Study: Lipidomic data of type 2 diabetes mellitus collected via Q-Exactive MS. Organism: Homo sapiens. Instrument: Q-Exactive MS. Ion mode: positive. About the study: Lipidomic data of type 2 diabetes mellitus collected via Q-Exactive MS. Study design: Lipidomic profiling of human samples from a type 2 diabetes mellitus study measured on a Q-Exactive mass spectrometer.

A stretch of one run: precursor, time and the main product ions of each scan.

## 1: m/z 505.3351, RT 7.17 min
M/Z: 59.0613, 60.0815, 116.9681, 133.0858, 158.0895, 166.9823, 195.0361, 429.3314, 500.9737
I: 17, 9, 68, 2, 2, 2, 100, 2, 2

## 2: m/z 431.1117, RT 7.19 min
M/Z: 56.0502, 57.0707, 58.0661, 59.0613, 60.0816, 67.0550, 83.0860, 90.9771, 92.0238, 95.0859, 104.0532, 105.0701, 116.9681, 133.0320, 134.9785, 149.0238, 150.0581, 152.9893, 167.9538, 192.1158, 195.0359, 237.0827, 268.2995, 269.3019, 311.3052, 379.7887, 413.3390
I: 2, 2, 1, 17, 44, 3, 3, 1, 7, 3, 13, 2, 100, 7, 6, 2, 19, 2, 2, 2, 84, 69, 31, 9, 20, 2, 2

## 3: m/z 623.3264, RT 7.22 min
M/Z: 55.0549, 57.0707, 59.0611, 71.0498, 75.0001, 81.0703, 83.0498, 89.0155, 92.0195, 95.0860, 101.0599, 117.0102, 147.0203, 147.0802, 147.1165, 159.0202, 165.0309, 195.0350, 210.9917, 211.0520, 215.0829, 223.0516, 224.0544, 229.0006, 269.3014, 323.1747, 326.1611, 331.0833, 353.1880, 361.0953, 371.1970, 417.1592, 418.1630, 510.1875, 564.3893, 623.3259
I: 3, 18, 27, 2, 3, 3, 50, 2, 4, 3, 2, 100, 14, 7, 6, 22, 19, 2, 2, 11, 8, 7, 2, 2, 2, 3, 3, 2, 9, 19, 2, 61, 2, 2, 14, 56

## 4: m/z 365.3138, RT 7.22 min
M/Z: 56.9433, 58.0659, 69.0706, 81.0705, 85.0656, 92.0203, 239.0009, 262.2732, 296.9347, 336.1713, 337.1714, 365.3146
I: 4, 6, 9, 9, 7, 12, 8, 6, 7, 12, 9, 100

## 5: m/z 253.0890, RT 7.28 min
M/Z: 59.0612, 81.0703, 92.0190, 98.9846, 108.9268, 116.9682, 126.9372, 132.9629, 134.9788, 150.9554, 168.9840, 193.0031, 195.0360, 211.0315
I: 100, 1, 1, 1, 31, 48, 5, 9, 1, 2, 22, 3, 45, 1

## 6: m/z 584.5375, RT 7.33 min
M/Z: 58.0660, 59.0611, 64.9493, 69.0705, 73.0291, 89.0605, 92.0231, 116.9682, 140.1433, 152.9883, 195.0361, 206.8988, 209.1510, 235.1673, 270.8482, 278.1090, 333.2751, 348.2877, 359.2918, 445.4019, 471.4160, 472.4107, 473.4143, 584.5369
I: 38, 1, 5, 1, 2, 2, 3, 57, 28, 1, 89, 1, 6, 1, 1, 1, 8, 5, 4, 9, 4, 10, 2, 100

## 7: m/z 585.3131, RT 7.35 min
M/Z: 58.0659, 60.0815, 64.9491, 65.0604, 73.0290, 92.0207, 116.9682, 134.9790, 140.1434, 141.1463, 152.9891, 195.0360, 196.0409, 209.1518, 299.1421, 333.2768, 348.2866, 359.2917, 445.3981, 471.4168, 472.4122, 473.4179
I: 28, 1, 2, 1, 3, 4, 73, 1, 18, 1, 1, 100, 2, 3, 1, 7, 3, 4, 7, 2, 7, 2

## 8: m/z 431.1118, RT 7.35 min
M/Z: 58.0660, 59.0612, 60.0816, 65.8936, 69.0705, 71.0861, 81.0708, 85.0654, 90.9769, 92.0194, 92.0243, 97.1014, 105.0700, 109.1012, 116.9682, 134.9783, 158.9638, 195.0362, 237.0829, 268.2996, 269.3041, 311.3065, 312.3092, 379.6815, 413.3409
I: 6, 28, 32, 2, 6, 3, 3, 5, 4, 3, 4, 3, 3, 3, 98, 11, 3, 100, 79, 52, 6, 32, 4, 3, 11

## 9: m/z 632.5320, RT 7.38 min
M/Z: 71.0863, 92.0218, 116.9680, 195.0358, 200.2378, 217.0182, 228.2702, 237.0827, 338.1637, 396.4025, 396.4559, 397.4591, 438.3538
I: 1, 1, 12, 12, 1, 1, 1, 10, 1, 1, 100, 13, 3

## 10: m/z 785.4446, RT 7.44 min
M/Z: 57.0707, 86.0968, 116.9682, 124.9995, 134.9789, 184.0730, 195.0359, 229.1006, 249.0679, 250.0712, 260.8849, 305.1298, 306.1326, 361.1923, 362.1953, 363.1990, 414.2683, 417.2545, 418.2571, 427.4937, 473.3179, 474.3217, 475.3239, 699.1887
I: 5, 2, 67, 3, 4, 17, 100, 2, 21, 9, 2, 38, 16, 52, 44, 3, 3, 17, 21, 2, 27, 32, 10, 2

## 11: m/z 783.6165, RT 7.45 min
M/Z: 57.0707, 92.0199, 116.9681, 184.0729, 195.0353, 249.0671, 268.2990, 305.1298, 306.1325, 361.1922, 362.1954, 393.3460, 413.2664, 417.2549, 418.2566, 473.3176, 474.3211
I: 6, 1, 3, 9, 4, 31, 3, 51, 5, 100, 9, 1, 6, 39, 2, 68, 9

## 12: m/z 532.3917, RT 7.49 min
M/Z: 57.0708, 59.0612, 60.0816, 92.0207, 249.0671, 250.0702, 305.1297, 306.1330, 361.1922, 362.1962, 417.2551, 418.2597, 473.3177, 474.3221, 532.3909
I: 4, 100, 38, 1, 24, 1, 41, 3, 78, 5, 30, 3, 58, 5, 10

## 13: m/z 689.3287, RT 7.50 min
M/Z: 55.0338, 98.0969, 156.1381, 198.1850, 217.0178, 495.2999, 496.3033
I: 4, 10, 9, 5, 45, 100, 13

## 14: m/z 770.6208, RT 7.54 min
M/Z: 57.0707, 92.0216, 116.9681, 249.0672, 250.0725, 298.3463, 305.1031, 305.1298, 306.1327, 361.1924, 362.1958, 417.2552, 418.2617, 473.3180, 473.3756, 474.3226
I: 5, 8, 1, 26, 1, 1, 1, 54, 4, 100, 8, 42, 4, 63, 1, 8

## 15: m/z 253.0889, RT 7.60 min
M/Z: 59.0612, 81.0703, 90.9164, 92.0179, 92.0242, 98.9845, 108.9268, 116.9682, 126.9371, 132.9628, 150.9555, 150.9746, 168.9835, 193.0029, 195.0361, 211.0132, 211.0308
I: 100, 1, 1, 2, 4, 1, 36, 49, 7, 11, 3, 1, 27, 2, 39, 1, 2

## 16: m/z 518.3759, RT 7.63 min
M/Z: 57.0708, 59.0612, 60.0815, 83.0860, 92.0182, 92.0231, 95.0861, 100.1127, 249.0675, 276.7691, 305.1042, 305.1299, 306.1349, 361.1925, 362.1973, 417.2550, 418.2584, 473.3174, 474.3218, 518.3765
I: 7, 1, 1, 1, 1, 3, 1, 2, 27, 1, 1, 51, 3, 100, 6, 41, 4, 83, 8, 11

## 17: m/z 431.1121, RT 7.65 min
M/Z: 53.0519, 59.0612, 60.0816, 69.0704, 81.0709, 85.0651, 85.0963, 85.1023, 90.9775, 97.1014, 116.9682, 134.9785, 152.9889, 158.9631, 195.0362, 237.0828, 265.8381, 268.2992, 269.3034, 270.1903, 311.3047, 312.3080, 318.7732
I: 1, 16, 22, 3, 2, 2, 2, 2, 2, 3, 100, 11, 5, 2, 87, 86, 2, 31, 9, 2, 17, 4, 2

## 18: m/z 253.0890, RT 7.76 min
M/Z: 59.0612, 69.0706, 81.0705, 90.9164, 95.0860, 98.9841, 108.9268, 116.9682, 126.9371, 132.9629, 150.9558, 150.9725, 168.9838, 193.0028, 195.0361, 211.0307
I: 100, 2, 1, 1, 1, 1, 37, 51, 5, 10, 3, 1, 24, 4, 41, 2

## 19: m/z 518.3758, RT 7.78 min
M/Z: 57.0707, 59.0612, 60.0816, 100.1124, 116.9680, 235.0514, 291.1140, 305.1299, 347.1764, 361.1928, 403.2394, 459.3018, 473.3155, 518.3748
I: 3, 84, 100, 3, 1, 11, 12, 1, 20, 4, 7, 11, 3, 11

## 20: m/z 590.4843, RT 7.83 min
M/Z: 57.0708, 60.0816, 67.0547, 69.0707, 71.0863, 81.0704, 85.1017, 86.0970, 92.0198, 93.0704, 95.0860, 104.1074, 116.9683, 144.1746, 184.0731, 195.0364, 217.0169, 396.4023, 396.4561, 397.4592
I: 3, 1, 2, 2, 2, 4, 1, 5, 3, 1, 2, 23, 4, 2, 4, 4, 1, 1, 100, 12

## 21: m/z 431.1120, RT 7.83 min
M/Z: 59.0612, 60.0815, 69.0704, 71.0863, 85.0658, 90.9771, 92.0237, 116.0917, 116.9681, 134.9787, 152.9902, 154.9881, 195.0361, 210.2110, 226.9521, 237.0828, 268.2994, 269.3029, 311.3049, 390.2235, 413.3409
I: 17, 15, 2, 2, 2, 4, 4, 2, 100, 9, 2, 2, 86, 2, 2, 67, 29, 4, 13, 2, 3

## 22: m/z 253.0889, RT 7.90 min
M/Z: 59.0612, 95.0859, 108.9268, 116.9682, 126.9371, 132.9628, 150.9557, 150.9733, 168.9839, 193.0025, 195.0361, 196.0388
I: 100, 2, 32, 45, 5, 9, 5, 1, 23, 2, 48, 1

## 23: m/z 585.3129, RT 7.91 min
M/Z: 73.0289, 89.0599, 92.0195, 92.0248, 116.9681, 125.0151, 134.9785, 140.0263, 152.0259, 152.9886, 169.0048, 170.0361, 195.0359, 196.0403, 198.0316, 262.0446, 263.0497, 308.0503, 309.0511
I: 1, 1, 2, 1, 71, 6, 3, 1, 15, 2, 3, 3, 100, 1, 19, 38, 2, 26, 1

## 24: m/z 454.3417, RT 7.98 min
M/Z: 58.0659, 69.0705, 72.0078, 76.1073, 85.0401, 94.9282, 188.0101, 189.0164, 301.1408, 392.4128, 404.3484, 413.2657, 414.2686, 418.3654, 419.3674, 454.3427
I: 2, 2, 1, 1, 2, 2, 2, 3, 9, 2, 4, 100, 14, 58, 3, 30

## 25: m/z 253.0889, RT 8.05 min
M/Z: 59.0612, 95.0858, 108.9268, 116.9681, 126.9371, 132.9629, 134.9778, 150.9565, 152.9896, 168.9839, 193.0027, 195.0360, 211.0312
I: 100, 1, 31, 40, 4, 8, 1, 2, 1, 17, 3, 45, 3

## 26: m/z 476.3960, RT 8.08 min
M/Z: 59.0612, 60.0816, 89.0602, 133.0863, 137.0457, 138.0489, 177.1118, 459.2791
I: 15, 11, 5, 2, 100, 1, 1, 2

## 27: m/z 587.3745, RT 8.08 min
M/Z: 81.0702, 87.0541, 116.9680, 117.9715, 122.1577, 181.0094, 195.0363, 196.0392, 217.0178, 218.0216, 393.0351, 393.3447, 394.0366, 461.2886, 464.0142, 526.0636
I: 1, 1, 13, 2, 1, 2, 18, 5, 100, 2, 19, 23, 1, 2, 1, 2

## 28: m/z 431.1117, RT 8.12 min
M/Z: 57.0707, 59.0613, 60.0816, 69.0704, 83.0863, 85.0653, 97.1019, 116.9682, 134.9789, 164.1628, 195.0361, 237.0828, 238.0860, 268.2997, 269.3042, 311.3069, 408.1186
I: 2, 17, 20, 2, 2, 3, 3, 100, 11, 2, 86, 88, 3, 33, 6, 12, 2

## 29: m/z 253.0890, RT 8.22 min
M/Z: 57.0707, 59.0612, 69.0706, 81.0705, 95.0859, 98.9845, 108.9269, 116.9682, 126.9370, 132.9631, 134.9790, 150.9557, 150.9726, 168.9837, 193.0023, 195.0361, 211.0314
I: 1, 100, 1, 1, 2, 2, 32, 48, 5, 12, 1, 1, 1, 25, 4, 45, 3

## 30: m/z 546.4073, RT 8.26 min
M/Z: 57.0708, 59.0612, 60.0816, 83.0860, 92.0232, 100.1125, 116.9684, 195.0361, 217.0192, 263.0827, 319.1454, 320.1498, 375.2080, 376.2119, 431.2709, 432.2756, 487.3334, 488.3380, 546.4004
I: 5, 100, 24, 5, 2, 31, 4, 6, 1, 23, 41, 3, 77, 6, 29, 2, 67, 8, 5
